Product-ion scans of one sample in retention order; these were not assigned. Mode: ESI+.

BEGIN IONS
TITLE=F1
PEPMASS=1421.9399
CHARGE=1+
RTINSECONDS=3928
95.0853 6
109.1008 4
121.1007 4
237.2202 6
256.9576 11
274.9683 100
547.4703 14
573.4856 33
575.5012 35
601.5160 12
END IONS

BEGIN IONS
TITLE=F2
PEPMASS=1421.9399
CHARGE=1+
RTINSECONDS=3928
547.5128 13
573.5651 36
575.6020 35
601.5847 14
821.5448 37
829.5983 4
831.5327 4
847.5764 100
849.5438 96
875.5912 43
END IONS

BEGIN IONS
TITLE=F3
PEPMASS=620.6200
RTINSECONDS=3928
252.2687 8
253.2710 11
264.2677 70
265.2710 100
266.2742 36
282.2784 15
283.2816 23
284.2839 8
592.6365 8
602.6193 15
END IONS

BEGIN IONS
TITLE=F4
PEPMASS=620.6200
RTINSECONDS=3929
264.3151 23
265.3222 36
282.3276 3
283.3453 4
284.3494 3
590.7698 12
592.8083 7
601.7748 13
602.7510 100
603.7496 5
END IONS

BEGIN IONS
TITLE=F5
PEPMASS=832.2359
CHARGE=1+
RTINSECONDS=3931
149.0444 32
184.0727 23
221.0836 37
239.0941 27
281.0501 26
285.0085 28
299.0607 52
355.0689 100
359.0273 31
415.0349 22
END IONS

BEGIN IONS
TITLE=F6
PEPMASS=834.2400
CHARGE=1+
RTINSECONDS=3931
149.0444 53
221.0834 48
239.0938 32
281.0499 29
285.0087 27
299.0607 66
355.0688 100
356.0687 47
357.0662 69
359.0267 29
END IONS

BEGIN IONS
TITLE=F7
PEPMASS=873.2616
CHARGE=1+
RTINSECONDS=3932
184.0682 63
185.0418 21
599.7762 9
608.7301 7
687.8013 100
688.7384 44
817.8474 9
827.1699 6
854.9329 42
856.0183 36
END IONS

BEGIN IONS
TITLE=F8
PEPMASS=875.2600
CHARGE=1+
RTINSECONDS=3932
601.6484 100
609.6953 18
689.8314 49
690.8767 45
751.9059 33
768.9337 18
815.7498 24
816.8513 22
856.9303 70
857.8899 94
END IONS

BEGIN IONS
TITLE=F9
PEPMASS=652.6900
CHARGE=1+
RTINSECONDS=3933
606.7886 22
616.7433 9
633.8469 20
634.8356 100
635.8538 11
END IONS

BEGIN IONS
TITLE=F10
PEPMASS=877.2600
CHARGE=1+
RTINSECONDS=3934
577.9000 11
592.6517 10
602.7737 9
736.8346 10
816.8716 13
818.8021 100
820.3602 11
833.8468 12
858.9890 28
859.9847 30
END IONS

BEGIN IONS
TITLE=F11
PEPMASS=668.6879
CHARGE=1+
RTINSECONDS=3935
324.3859 5
440.4895 18
454.5460 4
468.5494 15
482.5623 9
622.7708 4
632.7625 5
634.8119 4
649.7939 3
650.7647 100
END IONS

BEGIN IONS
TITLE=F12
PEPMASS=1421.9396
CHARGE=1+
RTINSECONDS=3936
574.5663 32
575.5889 39
576.6058 34
822.5461 36
847.5980 63
848.5861 92
849.5852 100
850.5771 97
851.5997 42
876.6083 39
END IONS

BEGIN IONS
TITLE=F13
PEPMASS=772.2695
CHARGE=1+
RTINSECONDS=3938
149.0445 62
167.0549 27
184.0728 40
221.0838 100
225.0423 90
239.0943 73
281.0503 28
295.1024 30
299.0609 58
355.0692 13
END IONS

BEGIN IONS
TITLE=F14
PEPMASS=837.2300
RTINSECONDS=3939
283.0766 13
355.1757 20
356.1313 24
357.1271 54
358.1183 37
359.1129 23
360.1851 11
777.6310 19
778.7538 100
820.1705 11
END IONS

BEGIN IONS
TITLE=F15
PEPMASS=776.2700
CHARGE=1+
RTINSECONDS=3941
149.0444 74
184.0726 100
221.0836 100
222.0837 43
223.0801 69
225.0422 93
227.0383 63
239.0942 68
241.0910 55
301.0579 47
END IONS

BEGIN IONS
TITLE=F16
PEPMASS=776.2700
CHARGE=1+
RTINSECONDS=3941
221.0959 65
222.1030 44
223.1038 55
295.0787 47
296.1306 40
297.1141 69
371.1481 95
372.1522 44
373.1570 40
759.1631 100
END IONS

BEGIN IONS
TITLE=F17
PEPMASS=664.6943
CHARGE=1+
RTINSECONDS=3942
296.3299 16
309.2778 18
352.3924 100
356.3541 15
412.4135 18
440.2057 22
495.2641 28
496.2672 76
552.3299 22
646.7270 27
END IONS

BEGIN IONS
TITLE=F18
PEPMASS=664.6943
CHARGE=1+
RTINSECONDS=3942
309.3582 5
551.4490 4
552.4652 15
607.5126 15
608.4963 100
609.1898 4
629.6738 12
645.8522 3
646.8153 64
647.7535 10
END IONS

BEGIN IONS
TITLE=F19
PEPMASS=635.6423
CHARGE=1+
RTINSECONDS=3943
536.6465 8
579.7000 13
589.7006 6
593.8125 7
599.6792 8
603.6370 6
607.7941 9
616.9135 13
617.7396 100
618.7199 25
END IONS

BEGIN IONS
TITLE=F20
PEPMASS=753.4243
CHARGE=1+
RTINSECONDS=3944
340.1129 21
361.4042 32
379.3898 100
390.3380 7
606.7654 9
696.6881 39
697.6476 31
735.2122 18
736.0099 36
736.6328 28
END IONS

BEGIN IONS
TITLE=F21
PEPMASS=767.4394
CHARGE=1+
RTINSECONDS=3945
340.0505 12
375.4107 29
393.4342 100
693.6608 6
710.8881 8
711.7230 38
723.7512 7
748.7931 13
749.7856 48
750.6118 32
END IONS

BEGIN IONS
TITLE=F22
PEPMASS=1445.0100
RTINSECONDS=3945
843.5520 34
851.6110 58
852.6632 68
853.5703 45
869.6047 73
870.6151 100
871.6266 95
872.5526 78
897.6844 40
898.7292 33
END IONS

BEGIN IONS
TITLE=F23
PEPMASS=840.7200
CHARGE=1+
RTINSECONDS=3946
125.0000 4
146.9811 8
184.0727 100
207.9973 11
449.3971 4
633.5792 4
655.5506 4
657.6337 20
775.5421 7
781.6257 16
END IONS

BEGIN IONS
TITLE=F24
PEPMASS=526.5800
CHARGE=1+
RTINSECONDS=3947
507.7942 100
508.8211 9
END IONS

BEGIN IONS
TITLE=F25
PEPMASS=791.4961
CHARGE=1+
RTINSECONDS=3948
322.0133 22
417.5099 15
418.4862 49
435.4915 33
436.5139 100
607.6688 44
668.7716 12
736.6130 8
774.9796 34
775.7374 24
END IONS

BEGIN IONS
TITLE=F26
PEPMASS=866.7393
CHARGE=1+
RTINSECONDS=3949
497.7040 11
524.7009 22
525.6940 16
659.8517 14
681.7843 13
683.7185 10
779.8448 15
806.8724 10
807.7681 100
848.8854 86
END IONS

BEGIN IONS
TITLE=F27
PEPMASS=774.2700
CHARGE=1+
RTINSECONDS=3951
149.0443 84
167.0548 33
184.0725 62
221.0834 100
223.0800 27
225.0420 98
239.0936 62
295.1024 28
299.0605 48
301.0578 26
END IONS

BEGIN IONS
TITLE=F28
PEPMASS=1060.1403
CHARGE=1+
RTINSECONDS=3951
334.3569 3
431.3362 15
432.4877 2
524.6687 100
525.5116 4
536.7557 38
550.7823 2
1028.0485 4
1042.0220 4
END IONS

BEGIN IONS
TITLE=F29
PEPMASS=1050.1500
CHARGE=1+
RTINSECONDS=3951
268.2990 2
524.5753 49
525.5787 100
526.5821 50
END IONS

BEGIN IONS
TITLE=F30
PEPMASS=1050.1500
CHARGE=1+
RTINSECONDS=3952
524.8210 60
525.7073 100
526.6305 41
527.4474 2
END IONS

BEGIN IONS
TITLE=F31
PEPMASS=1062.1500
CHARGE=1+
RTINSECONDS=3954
431.3005 12
459.3319 12
510.5609 9
524.5742 100
525.5773 29
526.5805 9
536.5725 12
537.5774 23
538.5912 83
552.6063 8
END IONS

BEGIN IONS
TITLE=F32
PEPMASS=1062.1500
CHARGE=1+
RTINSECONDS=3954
459.3925 7
524.7030 62
525.7075 34
526.7783 20
536.7254 10
537.7019 12
538.6642 100
552.7522 5
1030.1349 6
1044.1326 9
END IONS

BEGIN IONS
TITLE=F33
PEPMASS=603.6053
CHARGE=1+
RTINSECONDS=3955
421.4358 10
435.4990 10
463.5181 10
477.5132 12
505.6853 10
519.5082 11
567.7525 11
573.7307 11
585.7112 100
586.7195 10
END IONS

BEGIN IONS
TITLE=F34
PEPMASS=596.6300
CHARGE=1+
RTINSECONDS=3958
267.2637 9
268.2568 10
272.2731 11
296.3226 13
300.3108 19
312.3301 13
340.4125 100
368.4460 64
578.7385 43
579.6937 25
END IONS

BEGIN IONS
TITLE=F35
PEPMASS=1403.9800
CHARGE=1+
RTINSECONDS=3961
577.1237 64
578.5432 36
614.5349 38
649.6396 38
857.5592 35
1191.1952 88
1228.2651 67
1235.1371 100
1310.6904 84
1385.4894 83
END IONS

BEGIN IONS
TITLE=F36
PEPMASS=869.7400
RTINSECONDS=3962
184.0307 100
340.0977 3
587.5563 2
684.7278 5
707.8435 3
728.8463 4
811.9606 3
834.0657 4
851.8376 65
852.8845 3
END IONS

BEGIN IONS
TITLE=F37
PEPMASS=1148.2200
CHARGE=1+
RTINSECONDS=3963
524.6766 9
525.7950 2
622.7727 12
623.7701 26
624.7902 100
625.5516 3
END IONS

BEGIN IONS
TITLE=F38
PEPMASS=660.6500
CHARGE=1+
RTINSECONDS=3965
264.2677 85
265.2710 100
266.2744 32
282.2784 18
283.2816 22
292.2990 37
293.3022 55
294.3055 19
642.6443 13
660.6445 12
END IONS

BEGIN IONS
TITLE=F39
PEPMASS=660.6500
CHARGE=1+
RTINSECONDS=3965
264.2746 22
265.2664 26
266.2696 8
292.3061 13
293.3169 15
294.2972 5
629.7694 5
630.7591 16
641.7941 32
642.7411 100
END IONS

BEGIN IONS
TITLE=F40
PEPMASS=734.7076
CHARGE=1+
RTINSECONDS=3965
184.0718 100
437.4565 25
491.5127 16
519.5853 21
658.8086 30
676.8075 47
699.8105 29
715.8312 31
716.8363 60
717.7990 54
END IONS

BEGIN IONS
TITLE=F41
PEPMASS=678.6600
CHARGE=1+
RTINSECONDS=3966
577.8238 3
578.6567 6
606.7426 2
620.7427 21
622.5764 4
642.6722 6
643.7745 3
659.9528 13
660.7919 100
661.6979 24
END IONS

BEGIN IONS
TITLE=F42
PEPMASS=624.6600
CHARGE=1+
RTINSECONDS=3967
267.2816 7
268.2944 8
300.3446 61
323.3858 6
324.3602 9
328.3960 4
356.4331 100
357.3364 4
605.7281 4
606.7531 27
END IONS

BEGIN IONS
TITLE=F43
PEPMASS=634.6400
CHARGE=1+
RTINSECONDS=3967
252.2678 9
253.2713 12
264.2680 71
265.2714 100
266.2746 32
268.2993 13
282.2786 16
283.2820 23
616.6333 11
634.6318 15
END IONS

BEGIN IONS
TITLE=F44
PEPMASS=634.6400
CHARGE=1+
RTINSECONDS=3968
264.3131 32
265.2977 43
266.2919 14
268.3184 3
282.2982 4
283.3050 5
603.7722 4
604.7628 14
615.8154 24
616.7515 100
END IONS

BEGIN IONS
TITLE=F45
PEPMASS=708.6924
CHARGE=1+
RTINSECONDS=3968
439.4495 35
467.5022 22
632.7748 24
650.6959 27
651.5778 18
652.6200 34
653.5565 16
689.9429 15
690.8044 100
691.7811 42
END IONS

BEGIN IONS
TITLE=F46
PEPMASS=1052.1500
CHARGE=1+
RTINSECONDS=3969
268.2984 8
269.3028 11
270.3060 7
296.3302 7
297.3338 9
524.5754 16
525.5791 67
526.5823 100
527.5854 65
528.5878 15
END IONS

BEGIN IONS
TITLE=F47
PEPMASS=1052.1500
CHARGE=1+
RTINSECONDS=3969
524.6890 17
525.6903 68
526.6902 100
527.6617 66
528.6475 17
END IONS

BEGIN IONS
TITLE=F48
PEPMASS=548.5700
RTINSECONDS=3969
219.2090 5
237.2551 26
238.2344 8
293.3536 6
294.3205 9
295.3341 5
296.3383 16
529.6366 15
530.7010 100
531.6532 13
END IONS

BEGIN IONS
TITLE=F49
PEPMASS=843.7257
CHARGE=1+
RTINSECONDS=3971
184.0347 100
658.7224 10
681.8584 5
825.8357 36
END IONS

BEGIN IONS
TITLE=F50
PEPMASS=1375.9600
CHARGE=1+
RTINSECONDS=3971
444.2770 63
816.7074 93
1010.7888 78
1034.1467 62
1088.1080 60
1134.4854 87
1222.1907 100
1344.1378 65
1357.2797 60
1358.4207 82
END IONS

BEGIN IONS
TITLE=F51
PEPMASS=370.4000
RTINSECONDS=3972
195.0805 4
282.3180 9
300.3570 47
329.0576 7
352.4306 100
353.1288 12
END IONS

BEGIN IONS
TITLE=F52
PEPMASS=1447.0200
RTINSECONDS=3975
575.7174 14
576.7473 6
843.7086 7
844.6523 6
853.6565 54
854.6484 53
871.5625 100
872.5870 89
899.6512 15
900.5376 11
END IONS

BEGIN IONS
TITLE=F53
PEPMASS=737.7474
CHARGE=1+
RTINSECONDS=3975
625.6025 12
639.6888 6
650.8069 7
677.9131 6
679.8160 22
681.6697 72
701.7653 9
702.7097 35
719.7950 100
720.8505 38
END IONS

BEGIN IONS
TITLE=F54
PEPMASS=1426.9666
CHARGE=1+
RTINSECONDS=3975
274.9685 100
275.9714 9
276.9722 18
576.5022 36
577.5087 43
578.5115 14
997.8850 8
1263.5175 12
1297.4235 10
1402.7406 8
END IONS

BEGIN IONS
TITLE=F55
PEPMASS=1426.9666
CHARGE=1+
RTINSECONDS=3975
575.6093 16
576.6831 41
577.7012 41
578.6970 25
834.6671 12
849.6697 20
850.6193 56
851.6647 100
852.6490 81
853.6367 42
END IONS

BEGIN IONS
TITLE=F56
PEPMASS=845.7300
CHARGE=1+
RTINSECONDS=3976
184.0543 100
185.0341 28
186.1012 9
659.7822 8
660.7571 58
785.7019 2
810.0922 2
827.2297 9
827.9336 42
829.0575 3
END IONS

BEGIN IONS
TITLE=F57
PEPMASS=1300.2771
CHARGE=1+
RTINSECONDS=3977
624.3699 35
698.7793 32
700.7029 31
742.7977 31
777.8884 32
1010.9901 34
1029.9584 37
1207.1676 55
1241.2200 56
1283.2229 100
END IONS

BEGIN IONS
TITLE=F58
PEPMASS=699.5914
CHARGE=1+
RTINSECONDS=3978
269.2432 6
357.3041 46
375.3166 15
385.3767 3
429.3684 100
447.4328 3
680.8079 8
681.7206 44
END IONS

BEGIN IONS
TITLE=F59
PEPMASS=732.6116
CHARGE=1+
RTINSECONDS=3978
97.1010 3
102.9846 27
111.1167 2
120.9950 100
184.0727 65
193.0158 17
END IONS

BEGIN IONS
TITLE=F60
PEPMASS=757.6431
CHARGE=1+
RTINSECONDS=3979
393.3621 8
640.8422 8
644.6461 9
645.6741 7
697.8406 8
699.7100 41
721.8834 9
738.8346 24
739.8430 100
740.8094 8
END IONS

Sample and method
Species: Homo sapiens
Acquired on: LTQ Orbitrap Velos
Method: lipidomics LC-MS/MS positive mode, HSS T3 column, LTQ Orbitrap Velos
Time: 36 h
Material: primary human airway epithelial cells
Treatment: mock infection
Project: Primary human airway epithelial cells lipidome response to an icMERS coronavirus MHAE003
